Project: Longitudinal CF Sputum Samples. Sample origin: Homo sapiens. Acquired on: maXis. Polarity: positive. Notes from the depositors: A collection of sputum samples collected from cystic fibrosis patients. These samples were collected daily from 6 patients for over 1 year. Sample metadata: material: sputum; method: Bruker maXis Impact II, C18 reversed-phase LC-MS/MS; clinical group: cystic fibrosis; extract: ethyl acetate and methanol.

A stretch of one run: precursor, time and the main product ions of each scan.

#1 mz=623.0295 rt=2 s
208.9616(0.085)
269.9393(0.148)
353.9658(0.081)
393.9725(0.191)
413.9760(0.123)
450.9438(0.082)
455.9864(0.243)
457.9813(0.083)
475.9919(0.268)
477.9861(0.439)
540.0054(1.000)
541.0087(0.157)
558.0168(0.396)
623.0300(0.930)

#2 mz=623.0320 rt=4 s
291.9389(0.148)
351.9695(0.112)
455.9882(0.241)
475.9912(0.292)
477.9931(0.408)
540.0098(1.000)
541.0182(0.165)
558.0173(0.616)
623.0303(0.898)

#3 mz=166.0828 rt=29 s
77.0312(0.100)
78.0395(0.054)
79.0494(0.042)
91.0486(0.292)
102.0413(0.040)
103.0492(1.000)
104.0523(0.132)
119.0671(0.072)
120.0749(0.335)

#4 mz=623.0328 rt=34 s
455.9866(0.211)
475.9940(0.133)
477.9833(0.245)
479.0034(0.189)
540.0083(0.794)
558.0156(0.329)
623.0264(1.000)

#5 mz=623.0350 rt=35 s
393.9636(0.276)
455.9832(0.182)
475.9876(0.149)
477.9831(0.263)
540.0027(0.736)
558.0209(0.398)
623.0327(1.000)

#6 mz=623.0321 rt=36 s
351.9549(0.125)
393.9749(0.176)
415.9770(0.178)
475.9890(0.185)
477.9879(0.218)
540.0027(0.694)
541.0076(0.182)
558.0161(0.274)
623.0311(1.000)

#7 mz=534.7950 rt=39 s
98.0547(0.040)
126.0505(0.120)
127.0817(0.479)
128.0857(0.042)
129.0988(0.099)
155.0781(1.000)
156.0789(0.059)
195.1091(0.188)
244.1264(0.141)
245.1284(0.059)
252.1324(0.374)
253.1331(0.042)
283.1756(0.087)
312.1814(0.077)
349.1859(0.202)
360.7041(0.229)
361.2061(0.066)
380.2280(0.230)
381.2305(0.053)
409.2328(0.197)
409.7338(0.098)
457.7550(0.545)
458.2625(0.269)
458.7573(0.079)
477.2831(0.122)
478.2790(0.044)
526.2961(0.068)
534.7945(0.297)

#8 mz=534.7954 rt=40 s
98.0560(0.051)
126.0486(0.150)
127.0828(0.507)
129.1035(0.055)
147.0724(0.050)
155.0783(1.000)
167.1139(0.063)
183.1057(0.058)
195.1106(0.139)
201.1180(0.052)
203.0993(0.049)
244.1252(0.204)
252.1307(0.243)
283.1765(0.051)
349.1841(0.239)
350.1922(0.074)
360.7074(0.141)
380.2274(0.209)
409.2314(0.184)
409.7320(0.073)
410.2304(0.048)
457.7554(0.475)
458.2567(0.297)
458.7599(0.066)
477.2837(0.112)
478.2931(0.049)
526.2982(0.105)
534.7948(0.360)

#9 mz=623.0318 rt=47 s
371.9639(0.119)
393.9693(0.135)
395.9747(0.101)
413.9782(0.085)
455.9920(0.275)
457.9833(0.118)
475.9955(0.109)
477.9869(0.283)
540.0062(1.000)
541.0123(0.116)
558.0239(0.144)
623.0335(0.746)

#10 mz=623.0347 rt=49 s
247.9292(0.086)
291.9398(0.077)
331.9518(0.143)
334.9331(0.082)
393.9726(0.308)
414.9778(0.084)
415.9795(0.141)
455.9756(0.109)
475.9953(0.343)
477.9899(0.370)
540.0042(1.000)
541.0078(0.137)
558.0155(0.279)
623.0332(1.000)

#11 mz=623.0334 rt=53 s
287.9463(0.089)
329.9599(0.116)
393.9757(0.097)
413.9807(0.123)
415.9734(0.093)
455.9853(0.162)
475.9896(0.155)
477.9851(0.215)
540.0093(1.000)
541.0012(0.086)
558.0178(0.263)
623.0326(0.820)

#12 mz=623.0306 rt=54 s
309.9502(0.092)
329.9604(0.075)
332.9579(0.100)
393.9692(0.189)
413.9774(0.082)
415.9685(0.130)
455.9869(0.242)
475.9941(0.252)
477.9890(0.524)
540.0067(0.598)
541.0097(0.104)
558.0115(0.370)
623.0312(1.000)

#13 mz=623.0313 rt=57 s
331.9493(0.075)
349.9601(0.071)
352.9426(0.072)
393.9699(0.148)
415.9758(0.107)
455.9879(0.189)
457.9839(0.088)
475.9934(0.186)
477.9961(0.323)
540.0038(0.910)
541.0017(0.087)
558.0204(0.315)
623.0295(1.000)

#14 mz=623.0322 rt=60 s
289.9444(0.105)
292.9235(0.095)
331.9497(0.103)
393.9712(0.271)
413.9694(0.205)
455.9873(0.230)
475.9911(0.244)
477.9931(0.394)
540.0083(0.937)
541.0027(0.160)
558.0134(0.259)
623.0286(1.000)

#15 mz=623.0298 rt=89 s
186.9599(0.072)
191.9516(0.073)
202.9637(0.078)
247.9288(0.071)
274.9324(0.058)
291.9348(0.058)
331.9553(0.079)
351.9563(0.071)
354.9307(0.066)
393.9708(0.124)
399.7251(0.058)
411.9775(0.064)
413.9770(0.093)
415.9762(0.211)
416.9553(0.060)
455.9862(0.238)
456.0386(0.074)
475.9927(0.061)
477.9933(0.298)
478.9966(0.129)
494.0212(0.075)
495.9937(0.078)
540.0048(0.998)
541.0145(0.231)
542.0121(0.081)
558.0181(0.431)
559.0203(0.095)
623.0347(1.000)

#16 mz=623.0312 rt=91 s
245.9309(0.062)
247.9320(0.072)
287.9486(0.060)
289.9404(0.150)
290.9212(0.065)
302.8344(0.048)
309.9482(0.055)
331.9501(0.050)
334.9463(0.068)
351.9573(0.093)
353.9711(0.065)
373.9593(0.048)
393.9717(0.288)
395.9564(0.076)
413.9732(0.129)
415.9684(0.135)
449.3248(0.060)
455.9861(0.080)
463.9190(0.045)
475.9912(0.221)
477.9923(0.223)
486.7937(0.049)
498.9856(0.047)
540.0064(1.000)
540.9938(0.079)
558.0152(0.393)
559.0236(0.064)
623.0324(0.835)

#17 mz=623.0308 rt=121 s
106.9872(0.068)
185.9525(0.081)
248.9216(0.094)
269.9334(0.142)
288.9296(0.084)
288.9866(0.071)
289.9359(0.072)
333.9506(0.113)
351.9581(0.108)
373.9632(0.101)
374.0297(0.077)
392.8498(0.082)
393.9716(0.165)
413.9796(0.112)
415.9786(0.158)
448.9089(0.077)
455.9793(0.172)
476.0106(0.120)
477.9865(0.430)
478.0519(0.076)
478.9628(0.152)
496.0245(0.074)
536.7916(0.082)
540.0055(0.824)
541.0026(0.264)
558.0197(0.307)
588.9951(0.070)
623.0296(1.000)

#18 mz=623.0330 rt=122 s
224.9587(0.057)
226.9767(0.058)
229.0267(0.068)
252.9828(0.057)
285.9440(0.059)
289.0049(0.083)
289.9404(0.058)
291.9327(0.137)
311.9735(0.059)
330.9349(0.060)
331.9533(0.127)
333.9542(0.069)
373.9625(0.104)
393.9683(0.167)
395.9673(0.094)
412.0414(0.064)
413.9790(0.165)
415.9627(0.067)
455.9836(0.114)
458.0014(0.109)
475.9968(0.116)
477.9844(0.244)
540.0076(0.774)
541.0186(0.062)
558.0137(0.400)
559.0098(0.086)
602.0162(0.061)
623.0318(1.000)

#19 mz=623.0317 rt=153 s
125.9869(0.052)
228.9089(0.046)
289.9454(0.067)
299.0288(0.047)
331.9535(0.072)
349.9599(0.054)
352.9456(0.052)
371.9007(0.054)
391.9734(0.062)
393.9754(0.156)
413.9785(0.108)
415.9730(0.175)
424.9173(0.049)
438.8542(0.084)
450.7993(0.044)
455.9869(0.158)
456.9767(0.049)
457.9993(0.049)
475.2193(0.046)
475.9914(0.098)
477.0005(0.052)
477.9903(0.189)
478.9887(0.055)
540.0059(0.542)
541.0032(0.118)
558.0106(0.235)
604.7750(0.050)
623.0262(1.000)

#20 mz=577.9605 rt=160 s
98.0545(0.200)
126.0488(0.248)
127.0812(1.000)
155.0781(0.918)
224.1425(0.188)
252.1327(0.198)
297.1201(0.152)
351.6632(0.132)
352.6679(0.190)
354.1810(0.207)
363.1335(0.187)
379.6562(0.148)
390.2065(0.569)
421.7074(0.167)
438.7377(0.357)
439.2388(0.257)
454.0549(0.148)
487.2634(0.728)
487.7679(0.411)
488.2557(0.227)
488.3047(0.146)
491.2252(0.261)
526.6056(0.382)
527.2744(0.229)
549.5959(0.161)
555.7941(0.162)
559.2785(0.283)
577.9563(0.505)

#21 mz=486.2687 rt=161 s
127.0811(1.000)
129.0977(0.131)
155.0774(0.603)
167.1105(0.155)
186.0784(0.104)
195.1108(0.132)
227.1828(0.119)
229.1603(0.151)
244.1367(0.144)
252.1313(0.529)
283.1694(0.114)
284.1769(0.103)
308.9464(0.114)
312.1761(0.224)
313.6854(0.092)
318.1721(0.096)
321.1769(0.097)
349.1838(0.119)
360.6974(0.131)
361.7065(0.161)
380.2271(0.518)
409.2292(0.583)
409.7373(0.450)
410.2366(0.279)
433.7275(0.144)
477.2756(0.370)
478.2932(0.195)
486.2704(0.271)

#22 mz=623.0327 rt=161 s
127.0833(0.115)
129.0960(0.303)
130.1001(0.126)
147.0735(0.199)
157.0964(0.284)
217.0868(0.119)
228.9850(0.125)
231.0977(0.109)
244.1297(0.155)
259.1003(0.101)
283.1406(0.232)
287.9423(0.141)
289.9389(0.231)
295.1702(0.120)
319.1561(0.099)
331.9481(0.158)
415.9641(0.194)
475.9872(0.348)
477.9847(0.374)
493.1620(0.099)
499.7512(0.104)
508.2514(0.118)
519.9909(0.111)
540.0004(1.000)
558.0158(0.371)
590.6432(0.102)
612.2820(0.140)
623.0327(0.927)

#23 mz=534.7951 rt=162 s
110.0685(0.053)
126.0499(0.106)
127.0826(0.810)
129.0954(0.055)
155.0776(1.000)
156.0820(0.097)
167.1150(0.093)
195.1131(0.100)
224.1391(0.102)
244.1289(0.174)
252.1318(0.369)
253.1315(0.067)
283.1732(0.117)
312.1783(0.189)
312.6809(0.059)
349.1837(0.183)
360.7026(0.287)
361.2045(0.072)
380.2279(0.206)
409.2309(0.275)
409.7322(0.065)
449.2380(0.088)
457.7577(0.447)
458.2596(0.239)
459.2581(0.056)
477.2852(0.155)
526.2991(0.117)
534.7955(0.169)

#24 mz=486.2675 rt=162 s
127.0827(0.704)
130.0799(0.156)
155.0782(1.000)
157.0769(0.150)
195.0864(0.151)
195.1472(0.165)
214.1270(0.176)
244.1291(0.381)
252.1311(0.294)
283.1750(0.186)
305.1520(0.147)
346.4054(0.171)
349.1874(0.183)
360.7023(0.237)
361.2081(0.174)
380.2336(0.543)
381.2243(0.168)
383.8217(0.196)
387.7032(0.145)
409.2237(0.496)
409.7340(0.244)
417.5058(0.161)
458.2486(0.176)
459.7364(0.173)
477.2660(0.265)
477.5423(0.167)
479.2704(0.181)
486.2666(0.460)

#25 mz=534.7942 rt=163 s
127.0815(0.488)
129.0972(0.081)
155.0778(1.000)
156.0814(0.168)
166.0839(0.055)
195.1102(0.162)
224.1393(0.084)
227.1182(0.058)
244.1291(0.147)
252.1308(0.536)
253.1437(0.061)
283.1743(0.090)
312.1912(0.092)
349.1850(0.184)
360.7027(0.121)
361.2050(0.062)
361.7057(0.065)
380.2265(0.107)
381.2309(0.121)
409.2296(0.130)
429.2090(0.066)
441.2199(0.074)
457.7593(0.459)
458.2528(0.134)
477.2816(0.056)
501.7627(0.080)
526.2940(0.107)
534.7949(0.305)

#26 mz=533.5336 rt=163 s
84.0732(0.121)
98.0551(0.137)
127.0828(0.285)
129.0956(0.160)
155.0778(1.000)
156.0842(0.147)
186.1278(0.090)
195.1086(0.246)
198.1216(0.104)
226.1164(0.112)
244.1257(0.301)
252.1331(0.457)
312.1784(0.096)
323.1662(0.092)
332.1604(0.096)
349.1773(0.107)
360.7109(0.267)
380.2293(0.186)
409.7334(0.117)
433.4072(0.108)
457.7556(0.220)
458.2619(0.374)
458.7594(0.100)
477.2919(0.149)
478.2839(0.096)
489.7217(0.095)
506.2897(0.093)
526.3015(0.098)

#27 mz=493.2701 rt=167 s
110.0662(0.156)
126.0487(0.307)
127.0831(1.000)
128.0846(0.272)
136.0569(0.187)
142.1175(0.134)
155.0779(0.449)
156.0769(0.208)
157.1111(0.135)
157.1281(0.129)
168.1156(0.152)
179.0441(0.145)
186.0872(0.164)
195.1076(0.136)
291.1505(0.141)
334.0768(0.148)
381.0190(0.168)
387.1822(0.140)
406.1578(0.140)
414.1615(0.134)
441.4867(0.153)
442.2417(0.221)
442.9130(0.129)
449.1802(0.143)
454.2633(0.192)
455.7814(0.136)
481.2100(0.139)
490.1410(0.168)

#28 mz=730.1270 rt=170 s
127.0831(0.332)
147.0697(0.086)
155.0807(0.459)
244.1275(1.000)
252.1384(0.106)
331.1600(0.172)
340.1906(0.085)
360.7091(0.085)
442.1160(0.077)
457.7578(0.196)
482.1580(0.081)
516.2540(0.084)
535.2849(0.082)
545.6265(0.104)
583.2328(0.092)
593.3233(0.076)
633.9893(0.089)
636.6271(0.075)
652.9542(0.098)
671.0781(0.078)
694.2389(0.083)
708.3548(0.079)
718.6140(0.076)
721.8718(0.159)
724.9344(0.085)
725.6240(0.127)
726.8565(0.142)
728.0483(0.084)

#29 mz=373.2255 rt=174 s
84.0730(0.190)
86.1037(0.101)
102.0475(0.127)
104.0495(0.100)
110.0656(0.111)
129.0981(1.000)
130.0993(0.134)
132.0956(0.168)
141.0971(0.088)
147.1083(0.109)
173.1280(0.123)
183.1086(0.134)
184.0927(0.191)
197.1200(0.127)
201.1216(0.367)
205.0992(0.126)
215.1360(0.175)
229.1515(0.251)
240.1325(0.450)
241.1260(0.094)
243.1444(0.137)
243.1690(0.145)
258.1471(0.109)
259.1640(0.090)
260.1963(0.221)
286.1456(0.098)
353.2268(0.126)
371.2374(0.096)

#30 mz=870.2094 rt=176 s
84.0382(0.127)
127.0787(0.143)
129.0607(0.114)
155.0743(0.195)
156.0759(0.106)
244.1238(0.142)
283.1651(0.100)
451.2612(0.114)
458.2624(0.117)
469.2237(0.104)
487.2224(0.100)
493.1736(0.102)
509.1274(0.104)
654.8010(0.103)
669.7761(0.109)
697.8995(0.117)
743.4470(0.111)
778.1055(0.120)
814.9973(0.102)
817.2335(0.096)
817.4487(0.097)
826.1097(0.107)
845.3127(0.135)
846.8278(0.116)
847.4407(0.100)
852.7146(0.102)
862.2856(0.109)
870.2004(1.000)

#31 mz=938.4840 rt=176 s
154.0455(0.177)
185.0907(0.190)
266.1029(0.206)
274.0996(0.197)
288.1941(0.215)
366.1343(0.340)
371.2286(0.250)
454.1491(0.186)
500.3175(0.215)
514.7609(0.302)
560.2892(0.215)
661.7814(0.192)
664.0978(0.260)
675.2308(0.186)
722.7267(0.186)
737.1113(0.199)
742.3523(0.188)
746.2294(0.210)
751.7585(0.183)
769.2245(0.213)
803.6872(0.199)
833.1895(0.295)
841.6462(0.217)
855.2964(0.201)
859.3132(0.190)
867.1082(0.172)
936.8279(0.179)
938.4796(1.000)

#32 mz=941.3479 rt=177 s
244.1270(0.078)
252.1309(0.170)
273.1529(0.088)
275.0910(0.087)
294.1448(0.141)
366.1489(0.121)
396.1686(0.073)
534.5625(0.096)
535.3764(0.090)
542.6204(0.075)
557.1827(0.090)
612.2035(0.073)
647.2144(0.077)
648.2075(0.256)
649.2109(0.148)
665.2426(0.158)
669.2773(0.074)
694.3945(0.093)
739.3090(0.078)
776.2735(0.159)
778.2793(0.139)
786.4055(0.096)
797.7879(0.074)
875.9291(0.075)
923.3284(0.084)
938.5139(0.116)
938.9688(0.081)
941.3492(1.000)

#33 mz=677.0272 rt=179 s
155.0871(0.159)
183.1430(0.371)
195.1126(0.208)
198.1203(0.181)
203.0955(0.185)
226.1143(0.146)
243.1300(0.161)
252.1246(0.146)
339.1940(0.235)
347.6965(0.133)
349.1827(0.303)
396.2245(1.000)
396.7199(0.535)
397.2286(0.248)
450.2187(0.135)
458.7335(0.345)
465.7206(0.144)
473.2220(0.147)
514.2597(0.521)
514.7457(0.259)
548.3088(0.162)
552.6715(0.160)
562.7891(0.265)
563.2762(0.163)
597.3267(0.252)
598.3450(0.132)
619.8209(0.209)
674.3245(0.217)

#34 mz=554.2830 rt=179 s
110.0688(0.061)
115.0852(0.056)
136.0743(0.110)
175.0852(0.061)
185.1658(0.059)
200.1395(0.062)
207.1105(0.062)
213.1201(0.078)
214.1146(0.094)
215.1353(0.130)
229.1158(0.080)
230.0249(0.071)
230.1113(0.207)
241.0843(0.067)
279.1240(0.068)
314.1577(0.061)
325.1444(0.068)
327.2115(0.064)
384.1546(0.073)
419.6949(0.058)
472.2134(0.061)
483.7199(0.068)
520.4985(0.069)
539.5443(0.068)
551.2519(0.063)
552.2291(0.067)
552.3320(0.077)
554.2816(1.000)

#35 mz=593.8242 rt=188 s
118.0833(0.198)
183.1134(0.209)
203.0975(0.134)
229.1156(1.000)
230.1156(0.220)
247.1256(0.405)
357.1773(0.130)
359.1598(0.127)
370.2472(0.168)
375.1890(0.126)
384.2274(0.161)
397.7301(0.186)
398.2304(0.171)
406.2386(0.337)
406.7367(0.308)
415.7429(0.180)
461.7557(0.192)
462.2451(0.182)
470.7717(0.126)
483.3256(0.322)
518.2574(0.127)
526.2764(0.160)
535.2830(0.397)
535.7858(0.245)
540.3466(0.164)
584.8169(0.152)
585.3107(0.186)
593.8257(0.558)

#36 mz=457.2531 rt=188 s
86.0899(0.282)
129.0971(0.332)
136.0713(1.000)
155.0815(0.136)
159.0860(0.436)
169.0948(0.207)
173.1198(0.145)
183.1465(0.223)
191.0765(0.208)
199.1769(0.690)
201.1196(0.199)
203.0996(0.596)
211.1419(0.377)
213.0901(0.190)
216.0957(0.160)
226.1532(0.174)
229.1551(0.149)
231.0961(0.304)
264.1730(0.139)
277.1301(0.161)
302.1374(0.259)
323.1500(0.147)
325.1726(0.173)
372.1523(0.135)
413.1627(0.140)
442.2419(0.134)
443.2077(0.135)
453.2094(0.349)

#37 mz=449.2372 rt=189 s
86.0929(0.175)
110.0660(0.210)
120.0781(0.214)
129.1015(0.142)
136.0704(0.284)
166.0628(0.186)
172.1110(0.125)
173.1248(1.000)
184.1130(0.147)
185.0833(0.117)
187.1023(0.222)
200.1331(0.117)
201.1214(0.878)
202.1169(0.117)
219.1347(0.113)
229.1158(0.531)
234.1196(0.113)
235.1050(0.249)
247.1245(0.145)
251.1452(0.179)
294.1376(0.118)
330.1664(0.199)
409.2091(0.129)
410.2461(0.139)
413.1918(0.119)
423.7256(0.127)
437.2184(0.130)
447.1574(0.119)

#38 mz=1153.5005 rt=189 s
127.0517(0.067)
230.1186(0.058)
240.0984(0.057)
341.2184(0.050)
366.1546(0.091)
432.1288(0.050)
477.2459(0.050)
486.2085(0.070)
509.8104(0.054)
543.1806(0.052)
565.2836(0.065)
570.8139(0.050)
598.2762(0.066)
600.2014(0.052)
674.4291(0.055)
723.7560(0.067)
739.2775(0.069)
745.0082(0.052)
757.0265(0.065)
800.2761(0.052)
842.3526(0.060)
868.4765(0.050)
875.3210(0.054)
941.3177(0.120)
971.2825(0.070)
1034.8353(0.066)
1075.3964(0.054)
1153.5039(1.000)

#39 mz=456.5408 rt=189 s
86.0910(0.482)
91.0491(0.112)
102.0502(0.168)
110.0662(0.172)
116.0693(0.135)
119.0418(0.139)
120.0782(0.142)
129.0973(0.705)
136.0718(1.000)
140.0656(0.180)
155.0746(0.129)
159.0909(0.466)
183.1099(0.156)
183.1447(0.384)
197.1230(0.160)
199.1768(0.326)
201.1208(0.124)
203.0999(0.433)
211.1392(0.178)
215.1380(0.149)
226.1517(0.173)
229.1554(0.138)
231.0955(0.244)
251.1539(0.110)
297.1547(0.116)
297.1941(0.181)
325.1830(0.177)
453.1905(0.130)

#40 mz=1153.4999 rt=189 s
201.1168(0.050)
272.1169(0.031)
274.0856(0.033)
474.2595(0.032)
492.2137(0.039)
516.3190(0.040)
556.3420(0.037)
712.1046(0.046)
776.7403(0.044)
786.4026(0.046)
804.3254(0.039)
811.0867(0.032)
854.2897(0.034)
860.3815(0.038)
934.4330(0.059)
942.3413(0.057)
943.3444(0.031)
946.4313(0.041)
989.4449(0.035)
994.1752(0.034)
999.2477(0.039)
1022.8306(0.032)
1056.0023(0.038)
1064.1340(0.048)
1129.8772(0.032)
1132.6633(0.031)
1146.2894(0.045)
1153.5017(1.000)

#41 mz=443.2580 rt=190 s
84.0751(0.203)
120.0755(0.159)
129.0978(0.172)
147.1076(0.087)
155.1175(0.090)
159.0864(0.125)
183.1496(0.086)
187.1055(0.304)
187.1412(0.262)
187.1808(0.088)
195.0840(0.085)
214.1153(0.127)
215.1360(0.662)
216.0964(0.096)
226.1532(0.394)
228.1265(0.128)
229.1183(0.164)
229.1525(1.000)
230.1569(0.293)
232.1011(0.088)
234.0962(0.093)
243.1310(0.137)
244.1686(0.089)
281.1519(0.104)
286.1882(0.084)
359.1245(0.092)
366.1462(0.089)
385.1927(0.090)

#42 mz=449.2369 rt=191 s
86.0903(0.440)
118.0824(0.174)
120.0740(0.154)
129.0981(0.116)
159.0864(0.296)
160.0924(0.162)
173.1270(1.000)
187.1032(0.155)
188.0674(0.279)
197.1225(0.132)
201.1189(0.583)
219.1313(0.216)
223.1504(0.213)
229.1156(0.668)
230.1139(0.158)
234.1225(0.153)
243.1304(0.208)
251.1487(0.174)
264.8333(0.129)
267.1064(0.260)
302.1677(0.130)
315.1602(0.112)
380.1928(0.178)
382.2001(0.135)
383.6921(0.113)
409.2110(0.145)
437.2169(0.222)
438.2100(0.158)

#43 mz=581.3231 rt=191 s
129.0961(0.141)
132.0749(0.107)
136.0694(0.107)
171.0762(0.091)
185.1593(0.146)
197.1264(0.113)
201.1246(0.093)
203.0992(0.151)
215.1324(0.233)
279.1294(1.000)
280.1350(0.239)
309.6972(0.197)
337.1233(0.136)
356.1373(0.096)
358.2122(0.107)
363.1491(0.091)
375.6785(0.090)
377.1916(0.094)
406.7492(0.146)
407.2401(0.115)
422.1969(0.098)
442.7477(0.126)
447.1870(0.094)
462.7354(0.095)
498.7821(0.095)
525.4435(0.144)
579.2964(0.093)
581.3259(0.296)

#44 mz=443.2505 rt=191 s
86.0891(0.063)
110.0649(0.148)
120.0781(0.075)
129.0975(0.165)
136.0728(0.185)
155.0795(0.058)
156.1175(0.063)
159.0892(0.137)
166.0827(0.060)
170.0566(0.081)
173.1234(0.053)
187.1032(0.123)
187.1419(0.371)
201.1160(0.054)
202.0729(0.054)
215.1362(0.507)
216.1361(0.064)
222.1145(0.053)
226.1600(0.118)
229.1199(0.055)
229.1526(1.000)
230.1540(0.077)
231.1643(0.052)
243.1274(0.062)
312.1494(0.055)
315.1829(0.061)
328.6915(0.065)
441.5173(0.052)

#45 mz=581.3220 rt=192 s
86.0914(0.169)
110.0659(0.142)
120.0766(0.157)
129.1145(0.115)
133.1031(0.107)
185.1594(0.201)
201.1253(0.149)
203.0976(0.174)
229.1574(0.144)
251.1076(0.107)
261.1624(0.219)
277.1155(0.258)
279.1311(1.000)
280.1286(0.171)
295.1368(0.155)
309.6927(0.173)
327.2079(0.135)
358.2177(0.385)
359.2180(0.127)
363.1676(0.146)
394.1732(0.121)
406.7412(0.192)
407.2465(0.109)
432.1889(0.120)
442.7617(0.198)
534.5170(0.125)
557.0291(0.107)
578.7888(0.111)

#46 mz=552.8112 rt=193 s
110.0648(0.139)
129.0998(0.236)
185.1645(0.139)
201.1246(0.213)
215.1343(0.162)
226.1135(0.163)
231.1752(0.156)
261.0850(0.137)
263.1413(0.131)
265.1510(0.185)
267.1345(0.255)
270.1908(0.122)
279.1315(1.000)
280.1352(0.214)
281.1755(0.349)
288.1548(0.185)
323.1662(0.141)
329.7051(0.157)
344.1953(0.150)
354.1660(0.141)
363.2011(0.122)
378.2270(0.224)
471.2652(0.172)
483.5772(0.155)
494.7575(0.126)
534.8549(0.125)
549.6359(0.190)
552.8127(0.192)

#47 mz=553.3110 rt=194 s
110.0702(0.095)
120.0765(0.175)
136.0707(0.122)
156.0820(0.090)
166.0829(0.084)
173.1250(0.083)
201.1220(0.120)
229.1147(0.120)
229.1545(0.196)
270.1923(0.087)
279.1335(1.000)
280.1319(0.129)
281.1759(0.227)
288.0793(0.137)
292.1211(0.083)
294.1770(0.102)
316.1693(0.083)
329.1690(0.091)
329.7043(0.089)
409.2008(0.114)
436.2623(0.125)
439.2740(0.089)
444.7225(0.087)
468.7570(0.105)
493.7721(0.095)
527.8608(0.083)
544.3183(0.083)
553.3107(0.328)

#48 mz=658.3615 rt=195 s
166.0853(0.111)
172.0837(0.092)
279.1312(1.000)
280.1339(0.300)
386.7252(0.233)
387.7563(0.098)
435.2583(0.143)
453.2411(0.107)
475.2500(0.120)
477.1855(0.091)
481.2850(0.136)
492.5021(0.100)
505.8019(0.136)
517.7890(0.098)
519.2993(0.348)
523.2900(0.132)
529.1228(0.101)
544.2789(0.115)
562.7077(0.096)
578.5318(0.139)
583.7809(0.095)
585.2981(0.120)
619.3046(0.097)
649.9517(0.097)
654.7498(0.180)
655.5566(0.102)
656.3407(0.217)
658.3633(0.788)

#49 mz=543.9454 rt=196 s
84.0400(0.104)
86.0934(0.102)
102.0487(0.097)
120.0739(0.143)
129.0980(0.301)
132.0971(0.097)
136.0712(0.141)
159.0875(0.338)
175.1144(0.098)
183.1467(0.170)
188.0670(1.000)
189.0694(0.095)
199.1809(0.096)
205.0940(0.586)
211.1411(0.117)
215.1357(0.179)
237.1053(0.095)
255.1067(0.185)
363.1779(0.147)
368.8610(0.163)
369.1951(0.243)
405.8663(0.496)
406.2034(0.137)
479.7582(0.116)
514.7124(0.114)
530.2705(0.260)
536.7885(0.112)
540.7803(0.098)

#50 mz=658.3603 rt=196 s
223.0783(0.071)
245.0823(0.091)
276.1310(0.068)
279.1315(1.000)
280.1340(0.410)
338.2027(0.079)
361.1406(0.079)
363.1645(0.083)
386.7330(0.242)
387.2216(0.073)
435.2562(0.252)
435.7524(0.069)
453.2104(0.075)
481.2797(0.090)
483.7737(0.144)
488.2561(0.103)
504.2864(0.105)
519.2999(0.136)
519.8059(0.122)
533.1014(0.090)
544.2874(0.086)
578.3342(0.079)
607.6091(0.067)
641.3210(0.155)
655.3604(0.083)
656.1602(0.095)
656.3447(0.212)
658.3593(0.568)

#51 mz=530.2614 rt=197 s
159.0775(0.297)
166.0764(0.295)
169.0709(0.280)
173.1258(0.434)
183.1133(0.276)
187.0708(0.319)
187.1058(0.640)
200.1406(0.284)
212.0986(0.376)
213.1561(0.489)
215.1385(0.301)
225.0603(0.425)
228.1320(0.685)
229.1166(0.501)
231.0557(0.346)
263.1379(1.000)
272.1686(0.378)
273.1318(0.669)
396.2188(0.777)
399.2119(0.280)
403.4814(0.384)
432.2372(0.290)
443.2533(0.307)
466.2294(0.329)
468.1923(0.358)
480.4752(0.290)
503.2530(0.436)
527.2804(0.321)
